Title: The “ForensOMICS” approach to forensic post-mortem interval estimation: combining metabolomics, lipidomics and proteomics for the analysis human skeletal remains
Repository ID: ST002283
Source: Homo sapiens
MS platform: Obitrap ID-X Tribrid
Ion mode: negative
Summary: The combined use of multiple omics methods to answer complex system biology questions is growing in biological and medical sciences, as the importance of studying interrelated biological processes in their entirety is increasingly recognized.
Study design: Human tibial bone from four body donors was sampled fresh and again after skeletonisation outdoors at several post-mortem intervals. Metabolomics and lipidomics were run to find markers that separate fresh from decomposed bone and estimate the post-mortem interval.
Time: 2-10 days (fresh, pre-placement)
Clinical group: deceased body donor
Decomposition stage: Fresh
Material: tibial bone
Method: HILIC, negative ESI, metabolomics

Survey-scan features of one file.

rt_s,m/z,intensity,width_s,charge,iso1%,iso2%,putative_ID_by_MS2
489,1173.286,3.8e5,5,1,108,-,
489,1005.718,1.6e5,63,-,-,-,
490,710.500,4.4e5,5,1,52,17,
490,596.523,3.4e6,5,1,40,9,Cer 35:1;O2; C35H69NO3 [M+HCOO]-
490,586.495,1.1e6,5,1,39,34,
490,613.513,5.0e5,5,1,38,9,
490,664.511,1.7e5,5,1,47,-,C37H71NNaO7-
491,514.891,1.9e5,47,-,-,-,
492,837.606,3.4e5,7,1,55,-,
494,584.523,2.8e5,6,1,36,-,
494,481.328,2.5e5,22,1,36,38,
494,931.720,1.6e5,9,1,55,-,
494,806.587,3.8e5,5,1,45,16,
494,957.735,3.4e5,6,1,62,-,
495,897.628,5.6e5,5,-,-,-,
495,1014.707,2.3e5,5,1,58,24,
495,563.339,2.0e5,5,1,50,18,
495,737.591,1.1e6,5,1,50,13,
495,749.591,5.5e5,5,1,48,16,
495,783.596,2.4e5,5,1,43,12,
495,965.614,1.5e5,5,1,52,-,
496,809.574,1.9e5,5,1,41,-,
497,775.606,5.5e5,6,1,54,16,
497,795.594,1.7e5,8,1,53,-,
497,917.668,1.7e5,6,1,59,21,
498,832.602,7.6e5,6,1,49,13,PC 36:1; C44H86NO8P [M+HCOO]-
498,939.599,2.4e5,5,1,52,12,
498,900.588,1.5e5,5,1,38,-,
498,803.625,5.2e6,5,1,46,-,C44H88N2O8P-
498,763.606,4.5e6,5,1,49,13,
498,809.612,8.2e5,5,1,48,17,C47H85O10-
498,871.612,7.4e5,5,1,50,17,C45H89N2NaO10P-
498,473.398,4.9e5,5,1,37,6,C31H53O3-
498,831.594,3.8e5,5,-,-,-,
498,735.575,2.8e5,6,1,51,-,
500,923.643,1.4e6,6,1,62,18,
500,730.436,6.6e5,79,-,-,-,
500,494.358,1.8e5,160,-,-,-,
500,642.376,1.7e5,80,-,-,-,
500,985.613,1.7e5,6,1,72,19,
500,688.389,1.6e5,41,-,-,-,
501,855.656,1.0e7,5,1,54,16,C47H91N2O6P [M+HCOO]-
501,991.630,4.2e5,5,1,62,16,
501,845.628,3.3e5,5,1,51,41,
501,795.632,1.8e5,5,1,52,21,
502,732.438,1.9e5,76,-,-,-,
502,847.653,1.5e5,5,1,46,16,
503,829.641,5.1e6,6,1,49,14,C46H90N2O8P-
503,897.627,8.0e5,6,1,51,16,
503,965.614,2.2e5,6,1,53,14,
504,737.591,5.9e5,5,1,51,-,
504,943.683,3.1e5,18,1,64,-,
504,1017.756,1.5e5,15,1,71,20,
505,865.637,4.5e5,6,1,50,-,C47H91N2NaO8P-
506,969.699,4.4e5,7,1,66,-,
506,763.606,3.5e6,5,1,53,16,
506,831.594,3.3e5,6,-,-,-,
507,598.539,2.4e5,5,1,39,-,
508,835.623,6.2e5,7,-,-,-,
509,789.622,4.2e6,6,1,51,15,C48H85O8-
509,857.609,4.3e5,5,1,53,17,
509,981.717,3.0e5,25,1,66,-,
512,743.580,1.3e6,13,1,52,16,
512,992.744,8.9e5,31,-,-,-,
512,594.544,3.8e5,5,1,44,9,
512,681.509,2.6e5,9,1,37,10,
512,919.704,2.0e5,24,-,-,-,
513,653.489,4.3e5,5,1,44,32,
513,452.921,1.5e5,32,-,-,-,
513,610.539,1.6e7,5,1,41,9,C37H72NO5-
513,491.357,7.5e6,210,1,37,-,
513,600.510,2.5e6,5,1,38,30,
513,627.529,9.5e5,5,1,34,8,
513,966.728,6.7e5,30,-,-,-,
513,724.516,5.9e5,5,1,51,18,
513,663.518,4.5e5,5,1,42,10,
513,731.439,4.2e5,71,-,-,-,
513,649.550,2.2e5,5,1,41,-,
513,800.622,1.5e5,5,1,63,17,
514,678.526,4.6e5,5,1,38,-,
514,378.916,3.2e5,34,-,-,-,
514,707.525,2.9e5,6,1,38,12,
514,940.711,2.7e5,16,-,-,-,
514,446.904,2.4e5,31,-,-,-,
514,1007.735,2.1e5,22,-,-,-,
516,949.730,1.3e6,18,1,59,-,
516,865.637,4.6e5,9,-,-,-,C47H91N2NaO8P-
516,939.708,4.2e5,19,-,-,-,
517,875.682,4.0e5,6,1,47,-,
517,857.671,4.0e5,8,1,55,17,SM 42:2;O2; C47H93N2O6P [M+HCOO]-
517,641.374,3.5e5,81,-,-,-,
517,839.621,1.8e5,11,1,42,-,
518,843.656,2.4e6,6,1,53,16,C47H92N2O8P-
518,891.653,4.5e5,5,1,58,27,
518,911.643,3.7e5,5,1,55,16,
518,1008.737,1.5e5,24,-,-,-,
518,965.724,1.1e6,31,-,-,-,
518,662.570,6.0e5,6,1,46,12,
518,923.715,5.7e5,8,1,57,15,
518,967.737,5.4e5,17,-,-,-,
518,937.692,2.3e5,26,1,65,-,
519,991.740,1.3e6,31,-,-,-,
519,636.555,9.8e5,5,1,42,11,C39H74NO5-
519,1178.773,3.1e5,6,1,62,26,C61H112NO20-
519,866.641,2.8e5,9,1,37,-,
519,626.526,2.4e5,6,-,-,-,
520,968.742,2.8e5,13,1,30,10,
520,777.622,1.6e5,9,1,43,15,
521,817.641,1.6e6,5,1,54,14,C45H90N2O8P-
521,961.693,3.6e5,21,1,65,-,
521,885.628,2.7e5,5,1,49,16,
522,1152.758,4.1e5,5,1,76,25,C59H110NO20-
522,688.586,5.1e5,8,1,43,18,
523,987.709,5.0e5,13,1,65,-,
523,951.740,3.3e5,20,-,-,-,
523,921.701,2.5e5,31,-,-,-,
526,919.688,1.6e5,6,-,-,-,
526,963.708,6.2e5,26,1,62,-,
526,1043.733,2.1e5,7,1,60,-,
527,975.746,2.1e6,8,1,60,26,
527,945.699,7.9e5,7,1,61,-,
528,624.554,1.8e5,5,1,39,-,
528,989.724,7.1e5,24,-,-,-,
528,708.612,3.4e5,6,1,60,14,
528,837.609,1.7e5,7,-,-,-,
529,973.729,7.2e5,30,1,56,-,
529,947.714,6.8e5,27,1,56,-,
529,514.891,2.1e5,32,-,-,-,
530,612.554,1.1e6,5,1,42,9,
530,602.526,2.6e5,5,1,48,38,
530,743.580,2.5e5,5,1,57,15,
531,1016.721,1.3e6,5,1,61,22,C55H102NO15-
531,367.242,3.3e5,70,-,-,-,
531,1084.708,2.6e5,5,1,80,24,C56H103NNaO17-
532,609.555,8.8e5,5,1,35,8,C37H73N2O4-
532,682.596,2.2e5,6,1,48,14,
532,1013.724,1.9e5,52,-,-,-,
532,599.526,1.6e5,5,1,35,36,
532,777.622,1.5e5,5,1,54,-,
534,990.710,9.8e5,5,1,54,15,
534,1058.694,1.9e5,5,1,55,25,
534,995.713,1.6e5,28,1,62,-,
537,624.554,4.9e5,5,1,45,13,C38H74NO5-
538,993.645,8.5e5,5,1,59,16,
538,971.714,7.7e5,19,1,61,-,
538,987.628,5.2e5,5,1,53,17,
538,1055.615,2.3e5,6,1,66,25,
538,1061.632,2.3e5,5,1,71,26,
538,909.636,1.7e5,5,1,43,-,
538,875.659,1.6e5,10,-,-,-,
538,857.671,2.6e7,5,1,54,16,C48H94N2O8P-
538,925.659,3.6e6,5,1,55,17,
538,847.643,7.6e5,5,1,56,59,
538,797.647,4.8e5,5,1,53,15,
538,915.630,2.9e5,5,1,62,43,
539,676.586,3.1e5,5,1,45,13,
541,765.622,6.0e5,5,1,45,15,
541,901.650,3.6e5,6,1,22,-,
541,811.627,1.5e5,5,1,47,-,C47H87O10-
542,831.657,1.8e7,6,1,53,15,
542,821.628,4.9e5,6,1,53,70,
542,961.613,3.7e5,5,1,56,18,
542,899.643,2.4e6,6,1,54,-,
542,743.580,6.0e5,7,1,58,-,
542,967.630,5.5e5,5,1,58,17,
542,771.631,3.7e5,5,1,49,-,
542,883.687,2.2e5,6,1,51,17,
542,889.615,2.0e5,6,1,54,51,
542,650.570,1.8e5,6,1,39,-,
542,1029.600,1.6e5,6,1,62,25,
543,791.638,1.1e6,5,1,56,17,
543,837.642,2.2e5,5,1,51,16,C49H89O10-
543,774.484,2.0e5,69,1,45,18,
543,1035.617,1.7e5,6,1,62,-,
545,683.420,5.3e5,87,1,56,-,
545,925.730,4.4e5,6,1,67,20,
545,1009.751,1.9e5,21,-,-,-,
547,951.746,2.5e6,6,1,60,20,
547,941.721,2.9e5,20,1,67,34,
547,1015.739,2.6e5,57,-,-,-,
547,683.526,2.4e5,6,1,43,-,
547,1019.734,2.0e5,6,1,67,-,
547,639.518,1.7e5,6,1,47,-,
548,967.740,1.5e6,18,1,60,21,
548,983.731,1.9e5,16,-,-,-,
549,841.637,1.8e5,5,1,53,-,
549,993.756,1.7e6,16,1,65,24,
549,978.765,1.6e6,15,1,34,9,
549,949.730,9.9e5,17,1,63,-,
549,665.534,5.7e5,4,1,41,12,
549,655.505,4.5e5,5,1,43,38,
549,807.623,3.9e5,49,-,-,-,
549,923.714,2.3e5,17,1,62,-,
550,975.745,9.2e5,24,-,-,-,
550,772.483,7.0e5,71,1,61,-,
550,997.730,3.1e5,52,-,-,-,
550,709.541,2.6e5,7,1,49,11,
550,867.652,2.2e5,5,1,53,17,
551,854.669,7.1e5,5,1,65,18,C49H92NO10-
551,844.637,1.5e5,6,1,44,45,
